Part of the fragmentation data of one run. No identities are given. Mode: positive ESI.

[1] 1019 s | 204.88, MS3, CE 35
(51.867,40)
(121.128,28)
(135.071,25)
(149.012,189)
(150.972,42)
(156.901,143)
(159.056,249)
(162.995,274)
(168.957,83)
(175.264,53)
(177.155,905)
(187.026,1000)

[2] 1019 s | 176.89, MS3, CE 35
(93.202,51)
(110.972,72)
(133.162,124)
(147.120,77)
(148.906,1000)
(159.036,651)

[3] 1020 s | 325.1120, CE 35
(126.982,61)
(135.033,55)
(144.914,108)
(162.925,207)
(229.022,64)
(241.041,97)
(253.055,74)
(258.785,229)
(268.169,185)
(269.185,165)
(270.969,330)
(288.305,127)
(289.009,1000)
(306.998,307)

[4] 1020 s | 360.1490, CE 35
(163.017,43)
(179.952,33)
(198.126,32)
(258.808,34)
(276.922,37)
(288.932,132)
(306.230,28)
(306.925,68)
(324.299,152)
(324.935,1000)
(342.335,227)
(342.940,683)

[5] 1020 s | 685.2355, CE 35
(212.828,337)
(324.953,493)
(341.154,259)
(342.968,600)
(438.291,530)
(468.279,309)
(488.593,278)
(504.714,540)
(517.157,224)
(594.405,557)
(648.800,236)
(656.402,1000)
(666.480,549)
(667.434,258)

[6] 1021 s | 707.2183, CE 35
(364.098,36)
(365.151,1000)
(533.782,51)
(535.834,36)
(544.371,28)

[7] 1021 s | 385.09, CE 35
(259.043,84)
(264.994,61)
(276.975,376)
(295.064,802)
(307.066,78)
(318.912,54)
(325.038,632)
(331.097,48)
(336.945,66)
(348.970,485)
(367.099,1000)

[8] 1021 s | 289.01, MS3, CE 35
(96.902,73)
(127.047,169)
(144.891,107)
(155.196,73)
(180.912,108)
(200.209,65)
(211.072,171)
(215.035,81)
(223.049,158)
(225.008,121)
(228.995,157)
(241.055,111)
(252.973,642)
(271.056,1000)

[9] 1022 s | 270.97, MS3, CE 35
(98.943,103)
(99.956,87)
(162.951,131)
(185.019,88)
(192.899,170)
(196.887,122)
(207.161,256)
(211.130,642)
(223.164,121)
(225.080,469)
(235.131,434)
(241.057,468)
(243.258,196)
(253.051,1000)

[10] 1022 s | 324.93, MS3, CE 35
(126.962,113)
(144.722,712)
(162.929,705)
(227.800,119)
(228.922,59)
(241.124,190)
(270.990,372)
(288.193,462)
(289.024,1000)

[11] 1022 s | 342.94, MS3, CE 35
(180.798,135)
(251.880,121)
(295.527,493)
(306.267,208)
(307.181,209)
(324.226,937)
(325.071,1000)

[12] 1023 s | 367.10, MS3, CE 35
(264.856,50)
(277.146,112)
(289.129,51)
(300.777,109)
(307.276,71)
(318.317,41)
(331.060,103)
(337.103,155)
(349.124,1000)

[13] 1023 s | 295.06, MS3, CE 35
(175.009,29)
(204.965,25)
(213.499,31)
(234.898,26)
(247.036,31)
(264.973,416)
(277.024,1000)
(285.733,107)

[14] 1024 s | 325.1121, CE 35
(126.983,80)
(144.888,117)
(162.854,187)
(229.039,86)
(241.038,60)
(246.992,60)
(253.050,74)
(258.816,205)
(268.195,110)
(269.192,106)
(271.094,252)
(288.261,99)
(288.892,1000)
(307.069,313)

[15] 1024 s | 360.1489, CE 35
(179.942,37)
(197.994,28)
(258.709,36)
(276.812,52)
(288.985,125)
(306.899,105)
(324.300,287)
(324.956,1000)
(342.772,976)

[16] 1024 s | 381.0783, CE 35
(147.166,145)
(200.986,774)
(219.067,1000)
(222.045,137)
(264.941,132)
(291.191,496)
(315.023,200)
(321.003,223)
(332.263,212)
(339.687,198)
(345.204,684)
(351.286,186)
(362.198,296)
(363.149,709)

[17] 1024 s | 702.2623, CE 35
(608.189,1000)
(642.710,325)
(684.048,619)
(685.043,836)

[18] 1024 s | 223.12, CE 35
(96.940,36)
(148.921,42)
(156.940,60)
(158.834,51)
(161.056,33)
(162.927,158)
(169.005,47)
(176.954,453)
(181.101,45)
(186.925,259)
(193.013,61)
(195.104,117)
(204.931,1000)
(207.080,38)

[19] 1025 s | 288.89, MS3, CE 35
(127.136,159)
(136.841,133)
(144.540,81)
(162.706,175)
(164.929,157)
(188.874,79)
(203.091,106)
(211.221,107)
(217.317,85)
(241.085,275)
(253.203,193)
(259.128,229)
(261.144,130)
(271.123,1000)

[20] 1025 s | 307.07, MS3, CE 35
(74.859,314)
(171.042,302)
(198.781,177)
(211.181,198)
(225.031,276)
(229.094,150)
(231.185,83)
(242.799,272)
(249.481,184)
(252.854,166)
(261.043,378)
(271.163,274)
(278.988,513)
(288.961,1000)

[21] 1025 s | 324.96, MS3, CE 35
(144.823,251)
(162.927,407)
(246.603,25)
(259.074,169)
(270.906,121)
(288.813,1000)
(306.995,200)

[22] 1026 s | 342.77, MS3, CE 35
(101.498,492)
(162.856,124)
(288.463,1000)
(305.664,728)
(324.435,178)
(325.191,315)

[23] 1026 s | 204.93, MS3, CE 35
(120.920,46)
(133.067,35)
(135.064,64)
(136.890,96)
(139.027,30)
(143.121,54)
(145.001,81)
(149.120,99)
(159.027,136)
(162.898,146)
(168.984,90)
(175.165,29)
(176.951,1000)
(187.016,405)

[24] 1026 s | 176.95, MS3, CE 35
(119.298,41)
(131.210,242)
(132.970,55)
(134.900,123)
(147.115,152)
(149.031,841)
(158.920,1000)

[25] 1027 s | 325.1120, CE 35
(126.956,65)
(145.002,104)
(162.857,194)
(229.064,59)
(240.969,82)
(246.890,52)
(252.965,73)
(258.859,200)
(268.183,228)
(269.159,131)
(270.973,318)
(288.306,167)
(289.012,1000)
(307.006,311)

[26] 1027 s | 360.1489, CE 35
(162.868,38)
(179.981,32)
(198.164,23)
(258.780,36)
(276.804,38)
(288.975,117)
(306.703,84)
(324.332,237)
(325.033,1000)
(341.840,49)
(342.880,901)

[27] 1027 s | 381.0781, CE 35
(201.045,73)
(219.136,399)
(243.280,44)
(265.069,47)
(289.992,591)
(290.779,1000)
(299.080,95)
(300.239,57)
(321.144,107)
(327.044,82)
(335.114,103)
(362.189,256)
(363.177,403)
(366.027,57)

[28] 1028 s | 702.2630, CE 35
(302.218,344)
(359.991,124)
(419.280,293)
(448.522,176)
(521.832,371)
(531.239,1000)
(684.047,271)
(684.670,261)

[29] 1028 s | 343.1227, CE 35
(162.854,131)
(180.890,29)
(240.923,23)
(252.994,23)
(259.218,78)
(269.161,31)
(272.067,22)
(277.874,36)
(283.325,59)
(305.908,31)
(307.058,135)
(315.185,84)
(325.011,1000)
(326.078,83)

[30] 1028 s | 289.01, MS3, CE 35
(126.672,85)
(145.071,85)
(172.877,80)
(203.143,51)
(207.225,76)
(211.063,410)
(215.091,81)
(216.807,69)
(222.932,49)
(229.199,164)
(243.049,132)
(253.018,530)
(260.974,60)
(271.105,1000)

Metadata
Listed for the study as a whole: food metagenome, blank sample
Instrument: LTQ-FT (Thermo Fisher Scientific)
Sample: organism: food metagenome; food: Lactic acid bacteria beverages
Study: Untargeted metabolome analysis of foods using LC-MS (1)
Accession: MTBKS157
